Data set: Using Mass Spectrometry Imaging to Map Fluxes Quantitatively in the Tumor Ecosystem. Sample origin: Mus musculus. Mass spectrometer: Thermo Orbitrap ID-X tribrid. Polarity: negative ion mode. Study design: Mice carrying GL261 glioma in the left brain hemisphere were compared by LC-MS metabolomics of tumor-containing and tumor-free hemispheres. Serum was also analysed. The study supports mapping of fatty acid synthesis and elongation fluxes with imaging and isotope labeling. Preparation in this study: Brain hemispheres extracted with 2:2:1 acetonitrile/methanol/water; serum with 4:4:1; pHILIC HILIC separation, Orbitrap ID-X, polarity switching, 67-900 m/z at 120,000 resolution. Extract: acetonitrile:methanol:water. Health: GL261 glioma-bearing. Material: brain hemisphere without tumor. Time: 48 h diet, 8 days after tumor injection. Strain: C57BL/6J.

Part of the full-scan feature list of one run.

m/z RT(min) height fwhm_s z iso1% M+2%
148.040 12.85 2.6e3 27 - - -
179.056 12.85 2.1e3 27 - - -
312.913 12.85 2.0e3 57 - - -
144.975 12.88 6.2e3 10 - - -
87.009 12.91 4.6e3 16 - - -
396.861 12.91 2.7e3 21 - - -
97.041 12.91 1.8e3 72 - - -
394.884 12.95 2.1e4 16 - - -
216.925 12.95 1.8e4 100 - - -
570.848 12.95 7.8e3 100 - - -
166.957 12.95 7.2e3 12 - - -
436.841 12.95 3.7e3 90 - - -
91.040 12.95 3.6e3 47 - - -
418.843 12.95 1.7e3 16 - - -
276.911 12.95 1.7e3 27 - - -
416.867 12.98 1.3e4 10 - - -
128.035 12.98 1.2e4 320 - - -
592.830 12.98 5.7e3 12 - - -
278.887 12.98 3.3e3 14 - - -
614.812 12.98 3.2e3 8 - - -
516.827 12.98 3.0e3 8 - - -
494.844 12.98 2.2e3 18 - - -
116.035 12.98 2.1e3 37 - - -
202.079 12.98 1.9e3 172 - - -
76.970 13.01 3.6e4 29 - - -
144.974 13.01 2.5e4 19 - - -
438.849 13.01 6.2e3 12 - - -
460.831 13.01 4.5e3 10 - - -
318.880 13.01 1.8e3 16 - - -
102.020 13.01 1.7e3 37 - - -
298.906 13.04 9.5e3 27 - - -
92.022 13.04 7.4e3 21 - - -
184.967 13.04 6.5e3 10 - - -
99.006 13.04 4.0e3 12 - - -
302.903 13.04 3.1e3 29 - - -
84.991 13.04 2.9e3 8 - - -
414.840 13.04 2.0e3 10 - - -
544.814 13.04 1.9e3 8 - - -
196.936 13.08 1.4e4 14 1 9 -
364.877 13.08 1.2e4 25 - - -
430.850 13.08 9.6e3 25 - - -
536.814 13.08 8.1e3 16 - - -
340.881 13.08 7.7e3 21 - - -
470.842 13.08 6.8e3 17 - - -
98.025 13.08 4.9e3 79 - - -
346.867 13.08 4.8e3 8 - - -
399.849 13.08 4.7e3 8 - - -
452.831 13.08 3.2e3 21 - - -
558.793 13.08 3.1e3 8 - - -
335.876 13.08 3.0e3 8 - - -
505.815 13.08 2.6e3 6 - - -
366.863 13.08 2.2e3 8 - - -
242.944 13.08 2.2e3 21 - - -
419.844 13.08 2.1e3 10 - - -
258.909 13.08 2.0e3 23 - - -
467.822 13.08 1.9e3 8 - - -
456.832 13.08 1.9e3 12 - - -
566.795 13.08 1.7e3 12 - - -
166.955 13.11 1.2e4 8 - - -
96.988 13.11 6.7e3 8 - - -
150.962 13.11 6.4e3 8 - - -
87.009 13.11 4.9e3 35 - - -
172.958 13.11 3.7e3 25 - - -
75.962 13.11 3.6e3 14 - - -
446.846 13.11 3.4e3 21 - - -
114.935 13.11 2.9e3 16 - - -
256.960 13.11 1.8e3 39 - - -
426.849 13.14 6.3e3 19 - - -
91.031 13.14 3.9e3 14 - - -
228.926 13.14 2.9e3 21 - - -
146.966 13.14 2.3e3 12 - - -
468.840 13.14 2.1e3 14 - - -
166.955 13.17 2.9e4 14 - - -
373.867 13.17 8.0e3 21 - - -
140.978 13.17 7.5e3 10 - - -
280.921 13.17 6.2e3 37 - - -
479.832 13.17 5.9e3 17 - - -
88.040 13.17 5.8e3 10 - - -
138.999 13.17 5.0e3 8 - - -
83.025 13.17 4.8e3 19 - - -
521.821 13.17 4.2e3 19 - - -
188.936 13.21 2.5e4 12 1 22 17
122.967 13.21 2.4e4 18 1 9 -
236.931 13.21 1.2e4 35 1 6 -
163.994 13.21 9.1e3 10 - - -
393.863 13.21 8.0e3 21 - - -
824.717 13.21 3.7e3 17 - - -
579.809 13.21 2.9e3 8 - - -
559.812 13.21 2.7e3 15 - - -
287.900 13.21 1.8e3 25 - - -
552.809 13.21 1.7e3 12 - - -
347.885 13.24 3.2e4 15 1 4 -
150.962 13.24 2.9e4 10 - - -
96.988 13.24 2.7e4 10 - - -
367.882 13.24 2.4e4 17 1 5 -
440.861 13.24 2.2e4 15 - - -
190.955 13.24 1.5e4 10 - - -
218.921 13.24 1.4e4 21 - - -
334.890 13.24 1.1e4 12 - - -
324.885 13.24 1.0e4 29 - - -
